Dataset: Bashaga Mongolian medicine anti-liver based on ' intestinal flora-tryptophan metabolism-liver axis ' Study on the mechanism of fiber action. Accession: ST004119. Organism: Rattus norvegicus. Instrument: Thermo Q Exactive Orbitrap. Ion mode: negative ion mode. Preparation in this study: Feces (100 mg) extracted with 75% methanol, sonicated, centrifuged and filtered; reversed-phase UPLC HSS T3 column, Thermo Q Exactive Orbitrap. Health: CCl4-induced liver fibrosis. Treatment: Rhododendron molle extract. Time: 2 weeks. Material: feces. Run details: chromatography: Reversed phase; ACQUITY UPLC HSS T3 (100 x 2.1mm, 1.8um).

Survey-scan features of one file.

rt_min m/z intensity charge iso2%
1.34 217.8797 3.6e4 - -
1.38 162.9390 1.6e5 - -
1.38 201.9055 1.0e5 - -
1.38 209.1402 6.8e4 - -
1.38 307.1512 6.2e4 - -
1.42 239.9028 2.7e5 - -
1.42 183.9124 1.7e5 - -
1.42 228.9597 1.5e5 - -
1.42 256.9550 1.1e5 - -
1.42 172.9571 1.1e5 - -
1.42 154.9464 9.6e4 - -
1.42 175.0716 5.9e4 - -
1.42 254.9393 3.7e4 - -
1.45 260.0346 4.7e5 - -
1.45 241.0116 4.4e5 - -
1.45 118.0497 3.4e5 - -
1.45 289.1406 3.0e5 - -
1.45 132.0291 2.9e5 - -
1.45 317.1466 1.9e5 - -
1.45 145.0608 1.8e5 - -
1.45 355.1182 1.7e5 - -
1.45 119.9458 1.5e5 - -
1.45 229.8739 1.2e5 - -
1.45 181.8967 1.2e5 - -
1.45 390.1521 1.2e5 - -
1.45 181.9167 9.0e4 - -
1.45 177.9023 8.2e4 - -
1.45 328.9807 7.9e4 - -
1.45 214.0481 7.7e4 - -
1.45 325.1075 7.1e4 - -
1.45 377.0998 5.7e4 - -
1.45 339.1227 3.5e4 - -
1.45 182.8959 3.4e4 - -
1.45 217.9753 3.2e4 - -
1.49 164.8351 5.1e5 - -
1.49 217.0294 4.4e5 - -
1.49 168.0269 4.0e5 - -
1.49 207.8361 3.3e5 - -
1.49 205.8391 3.1e5 - -
1.49 231.0231 3.0e5 - -
1.49 270.9108 2.8e5 - -
1.49 204.0039 2.7e5 - -
1.49 125.8720 2.6e5 - -
1.49 315.0811 2.5e5 - -
1.49 273.0381 2.3e5 - -
1.49 267.9443 2.2e5 - -
1.49 196.8106 2.1e5 - -
1.49 219.9691 2.0e5 - -
1.49 237.9384 1.9e5 - -
1.49 381.1085 1.8e5 - -
1.49 127.8691 1.8e5 - -
1.49 272.9079 1.7e5 - -
1.49 164.9264 1.5e5 - -
1.49 217.9307 1.4e5 - -
1.49 158.8457 1.2e5 - -
1.49 241.7931 1.1e5 - -
1.49 161.8489 1.1e5 - -
1.49 231.0107 1.1e5 - -
1.49 285.9635 1.0e5 - -
1.49 163.8460 9.8e4 - -
1.49 209.8334 9.7e4 - -
1.49 177.8439 9.1e4 - -
1.49 234.9337 8.4e4 - -
1.49 214.0328 7.9e4 - -
1.49 269.9414 7.8e4 - -
1.49 194.9052 7.7e4 - -
1.49 307.9150 7.7e4 - -
1.49 286.0603 7.0e4 - -
1.49 157.4855 6.6e4 - -
1.49 321.0872 6.5e4 - -
1.49 334.1256 6.5e4 - -
1.49 227.1146 6.3e4 - -
1.49 166.9235 6.2e4 - -
1.49 255.0289 6.0e4 - -
1.49 170.8700 5.9e4 - -
1.49 265.9953 5.5e4 - -
1.49 342.1305 5.4e4 - -
1.49 299.9966 4.9e4 - -
1.49 192.0872 4.3e4 - -
1.49 208.0279 4.1e4 - -
1.49 159.8777 4.0e4 - -
1.49 178.8831 4.0e4 - -
1.49 122.0236 3.2e4 - -
1.52 225.0070 5.7e5 - -
1.52 243.0177 4.6e5 - -
1.52 341.8946 3.3e5 - -
1.52 245.9707 3.3e5 - -
1.52 270.9589 3.1e5 - -
1.52 339.8976 2.9e5 - -
1.52 229.9979 2.7e5 - -
1.52 246.9883 2.5e5 - -
1.52 259.9992 2.5e5 - -
1.52 185.0118 2.4e5 - -
1.52 346.0103 2.3e5 - -
1.52 256.0496 2.2e5 - -
1.52 278.9815 2.1e5 - -
1.52 135.8937 2.0e5 - -
1.52 183.9699 1.6e5 - -
1.52 132.0848 1.6e5 - -
1.52 331.0458 1.6e5 - -
1.52 225.0610 1.5e5 - -
1.52 102.0547 1.5e5 - -
1.52 236.0344 1.5e5 - -
1.52 375.0607 1.5e5 - -
1.52 288.9526 1.4e5 - -
1.52 139.9834 1.3e5 - -
1.52 262.9609 1.3e5 - -
1.52 193.0347 1.2e5 - -
1.52 446.1778 1.2e5 - -
1.52 463.2046 1.2e5 - -
1.52 182.0121 1.2e5 - -
1.52 243.0620 1.1e5 - -
1.52 240.0180 1.1e5 - -
1.52 136.9087 1.1e5 - -
1.52 196.0279 1.1e5 - -
1.52 188.0016 1.0e5 - -
1.52 214.0202 1.0e5 - -
1.52 343.1238 1.0e5 - -
1.52 143.0339 9.6e4 - -
1.52 273.1456 9.5e4 - -
1.52 315.9801 9.4e4 - -
1.52 261.9784 9.2e4 - -
1.52 242.0516 8.4e4 - -
1.52 469.0514 8.1e4 - -
1.52 156.8648 7.9e4 - -
1.52 272.9746 7.8e4 - -
1.52 245.0335 7.7e4 - -
1.52 259.0659 7.6e4 - -
1.52 188.0138 7.5e4 - -
1.52 323.9785 7.0e4 - -
1.52 297.9696 6.7e4 - -
1.52 321.9627 6.3e4 - -
1.52 313.9498 6.0e4 - -
1.52 302.0551 6.0e4 - -
1.52 296.9246 6.0e4 - -
1.52 301.9266 5.8e4 - -
1.52 316.8929 5.6e4 - -
1.52 247.9704 5.4e4 - -
1.52 339.0251 5.0e4 - -
1.52 477.1376 5.0e4 - -
1.52 168.0326 4.7e4 - -
1.52 287.1361 4.4e4 - -
1.52 157.0609 4.3e4 - -
1.52 116.9312 4.2e4 - -
1.52 320.0185 4.1e4 - -
1.52 167.9963 4.1e4 - -
1.52 116.9229 4.0e4 - -
1.56 213.0069 5.4e5 - -
1.56 315.0141 4.3e5 - -
1.56 245.0429 2.3e5 - -
1.56 182.9961 1.8e5 - -
1.56 162.0762 1.7e5 - -
1.56 170.9960 1.5e5 - -
1.56 168.9803 1.1e5 - -
1.56 324.0937 1.1e5 - -
1.56 210.0072 1.1e5 - -
1.56 277.9731 1.1e5 - -
1.56 180.0328 1.1e5 - -
1.56 150.9697 1.0e5 - -
1.56 211.0006 9.6e4 - -
1.56 132.8991 9.5e4 - -
1.56 248.9707 9.4e4 - -
1.56 171.9097 9.2e4 - -
1.56 242.0753 8.4e4 - -
1.56 267.0295 8.2e4 - -
1.56 240.0545 6.8e4 - -
1.56 137.8908 6.3e4 - -
1.56 276.0295 5.8e4 - -
1.56 223.0026 5.6e4 - -
1.56 258.9784 5.6e4 - -
1.56 272.0456 5.1e4 - -
1.56 259.0129 5.0e4 - -
1.56 282.8411 4.9e4 - -
1.56 291.1199 4.8e4 - -
1.56 206.9964 4.7e4 - -
1.56 242.0338 4.5e4 - -
1.56 264.9611 4.5e4 - -
1.56 250.0932 4.3e4 - -
1.56 249.0190 3.2e4 - -
1.59 237.9334 4.5e5 - -
1.59 187.8602 4.5e5 - -
1.59 256.0592 4.2e5 - -
1.59 309.8871 4.0e5 - -
1.59 141.8670 3.6e5 - -
1.59 149.0445 3.5e5 - -
1.59 311.8841 3.4e5 - -
1.59 152.9948 2.8e5 - -
1.59 277.9043 2.6e5 - -
1.59 380.9243 2.5e5 - -
1.59 143.8641 2.3e5 - -
1.59 113.0232 2.1e5 - -
1.59 382.9213 2.1e5 - -
1.59 195.0503 1.9e5 - -
1.59 171.9456 1.8e5 - -
1.59 183.8778 1.6e5 - -
1.59 131.0338 1.6e5 - -
1.59 313.8812 1.6e5 - -
1.59 199.0275 1.4e5 - -
1.59 258.0562 1.3e5 - -
1.59 271.9151 1.3e5 - -
1.59 204.0871 1.2e5 - -
1.59 163.8964 1.1e5 - -
1.59 268.0861 1.0e5 - -
1.59 293.9680 1.0e5 - -
1.59 201.9199 9.7e4 - -
1.59 349.0099 9.4e4 - -
1.59 520.2256 8.9e4 - -
1.59 185.8748 8.1e4 - -
1.59 253.0135 7.8e4 - -
1.59 286.9537 7.5e4 - -
1.59 178.0713 7.1e4 - -
1.59 231.9675 6.6e4 - -
1.59 201.9802 6.6e4 - -
1.59 119.9063 6.5e4 - -
1.59 356.1462 6.3e4 - -
1.59 148.9088 5.1e4 - -
1.59 186.8553 4.7e4 - -
1.59 191.8544 4.6e4 - -
1.59 165.8935 4.5e4 - -
1.59 201.9563 4.3e4 - -
1.59 156.8939 3.8e4 - -
1.59 145.8612 3.7e4 - -
1.59 426.1249 3.7e4 - -
1.63 247.9623 3.3e5 - -
1.63 237.0185 1.9e5 - -
1.63 239.9305 1.4e5 - -
1.63 491.1538 1.4e5 - -
1.63 179.0011 1.3e5 - -
1.63 291.9523 1.2e5 - -
1.63 282.0289 8.4e4 - -
1.63 221.0235 7.4e4 - -
1.63 300.9293 7.2e4 - -
1.63 219.0085 7.1e4 - -
1.63 264.9528 6.9e4 - -
1.63 262.9988 6.7e4 - -
1.63 142.8748 6.5e4 - -
1.63 126.9038 6.3e4 - -
1.63 194.0122 5.0e4 - -
1.63 265.0145 4.5e4 - -
1.63 285.0286 4.2e4 - -
1.63 187.0717 3.6e4 - -
1.63 400.1469 3.1e4 - -
1.63 212.0230 3.1e4 - -
1.63 210.9129 2.9e4 - -
1.67 308.0987 4.7e5 - -
1.67 188.9968 2.4e5 - -
1.67 139.0060 2.3e5 - -
1.67 160.0606 6.7e4 - -
1.67 223.1083 6.5e4 - -
1.67 407.0960 6.4e4 - -
1.67 255.0179 5.1e4 - -
1.67 283.9390 5.0e4 - -
1.67 207.0075 3.7e4 - -
1.70 181.0168 4.8e5 - -
1.70 404.1045 4.7e5 - -
1.70 161.0446 3.8e5 - -
1.70 341.1089 3.5e5 1 -
1.70 119.0337 3.5e5 - -
1.70 387.1146 3.4e5 1 -
1.70 209.0120 3.0e5 - -
1.70 220.0822 2.6e5 - -
1.70 266.0882 2.3e5 - -
1.70 377.0857 2.3e5 - -
1.70 344.9474 2.2e5 - -
1.70 101.0231 1.7e5 - -
1.70 346.9444 1.3e5 - -
1.70 205.0283 1.1e5 - -
1.70 318.9996 9.2e4 - -
1.70 221.0662 8.6e4 - -
1.70 379.0826 8.0e4 - -
1.70 308.9709 7.7e4 - -
1.70 173.0559 7.6e4 - -
1.70 259.9863 6.6e4 - -
1.70 362.9900 6.0e4 - -
1.70 441.0338 5.8e4 - -
1.70 203.0667 5.4e4 - -
1.70 222.0073 4.8e4 - -
1.70 439.0764 4.3e4 - -
1.70 308.0561 3.6e4 - -
1.70 250.9978 3.6e4 - -
1.70 195.0326 3.0e4 - -
1.74 379.1359 3.3e5 1 -
1.74 194.9962 3.0e5 - -
1.74 252.0183 2.8e5 - -
1.74 241.0022 2.5e5 - -
1.74 237.0662 2.1e5 - -
1.74 274.1045 1.5e5 - -
1.74 503.1617 1.4e5 - -
1.74 211.0276 1.4e5 - -
1.74 307.0720 1.3e5 - -
1.74 283.1034 1.3e5 - -
1.74 169.0167 1.3e5 - -
1.74 173.9253 1.2e5 - -
1.74 549.1673 1.2e5 - -
1.74 327.5606 1.2e5 - -
1.74 253.1193 1.1e5 - -
1.74 224.0230 1.1e5 - -
1.74 203.0126 1.0e5 - -
1.74 445.1312 8.9e4 - -
1.74 193.0170 8.4e4 - -
1.74 311.0987 7.7e4 - -
1.74 284.0446 7.4e4 - -
1.74 152.9853 7.2e4 - -
1.74 566.1571 7.0e4 - -
1.74 281.0878 6.5e4 - -
1.74 239.0228 6.1e4 - -
1.74 254.0339 6.0e4 - -
1.74 665.2144 5.9e4 - -
1.74 170.0450 5.4e4 - -
1.74 225.0989 5.3e4 - -
1.74 299.0985 5.3e4 - -
1.74 299.1361 5.3e4 - -
1.74 269.0338 5.2e4 - -
1.74 177.0397 5.1e4 - -
1.74 292.1042 4.9e4 - -
1.74 250.0390 4.7e4 - -
1.74 266.0340 4.7e4 - -
1.74 234.0074 4.6e4 - -
1.74 278.0452 4.5e4 - -
1.74 207.0504 4.4e4 - -
1.74 214.0828 4.3e4 - -
1.74 174.0399 4.0e4 - -
1.74 263.0774 3.8e4 - -
1.74 142.0499 3.5e4 - -
1.74 236.0773 3.5e4 - -
1.77 210.0878 4.9e5 - -
1.77 187.1081 4.4e5 - -
1.77 335.0919 2.3e5 - -
1.77 220.0393 2.3e5 - -
1.77 173.0923 1.3e5 - -
1.77 196.0721 1.0e5 - -
1.77 217.0825 1.0e5 - -
1.77 318.1306 8.6e4 - -
1.77 243.0985 8.6e4 - -
1.77 301.1042 8.5e4 - -
1.77 305.1355 8.4e4 - -
1.77 244.0937 8.1e4 - -
1.77 290.0882 8.0e4 - -
1.77 209.0661 7.8e4 - -
1.77 188.0921 7.4e4 - -
1.77 174.0764 7.2e4 - -
1.77 230.0779 6.6e4 - -
1.77 253.0929 6.5e4 - -
1.77 264.1453 5.4e4 - -
1.77 268.0497 5.1e4 - -
1.77 218.0665 4.1e4 - -
1.77 251.0770 4.0e4 - -
1.77 287.9261 4.0e4 - -
1.77 357.1046 3.8e4 - -
1.77 317.9367 3.8e4 - -
1.77 202.0715 3.6e4 - -
1.77 262.0933 3.6e4 - -
1.77 228.0996 3.5e4 - -
1.77 206.1029 3.4e4 - -
1.77 245.0777 3.3e4 - -
1.77 176.0556 3.2e4 - -
1.77 234.0616 3.2e4 - -
1.77 232.0822 3.1e4 - -
1.77 262.0568 3.0e4 - -
1.77 616.1173 2.5e4 - -
1.81 206.9721 2.2e5 - -
1.81 306.1129 9.2e4 - -
1.81 170.8832 7.2e4 - -
1.81 213.8826 5.4e4 - -
1.81 519.1560 4.0e4 - -
1.81 212.8841 4.0e4 - -
1.81 338.1097 3.1e4 - -
1.81 473.1511 2.8e4 - -
1.85 214.8795 5.8e5 - -
1.85 199.8493 3.9e5 - -
1.85 195.9054 3.5e5 - -
1.85 168.8861 2.2e5 - -
1.85 216.8762 1.5e5 - -
1.85 186.8969 1.4e5 - -
1.85 201.8473 1.4e5 - -
1.85 213.9161 1.0e5 - -
1.85 188.8939 4.5e4 - -
1.88 149.9121 5.3e4 - -
1.88 246.8951 5.2e4 - -
1.88 180.9180 5.0e4 - -
1.88 138.0662 4.2e4 - -
1.88 221.9467 2.4e4 - -
1.92 218.8611 1.4e5 - -
1.92 218.8168 1.3e5 - -
1.92 220.8580 1.3e5 - -
1.92 220.8138 1.3e5 - -
1.92 150.9818 1.0e5 - -
1.92 155.8731 9.6e4 - -
1.92 157.9000 9.4e4 - -
1.92 176.8740 8.3e4 - -
1.92 245.8360 8.1e4 - -
1.92 237.8862 5.9e4 - -
1.92 200.8803 5.7e4 - -
1.92 105.0180 5.5e4 - -
1.92 142.9128 5.0e4 - -
1.92 239.8866 4.8e4 - -
1.92 222.8108 3.9e4 - -
1.92 204.9661 3.7e4 - -
1.92 175.9587 3.4e4 - -
1.92 322.8865 3.2e4 - -
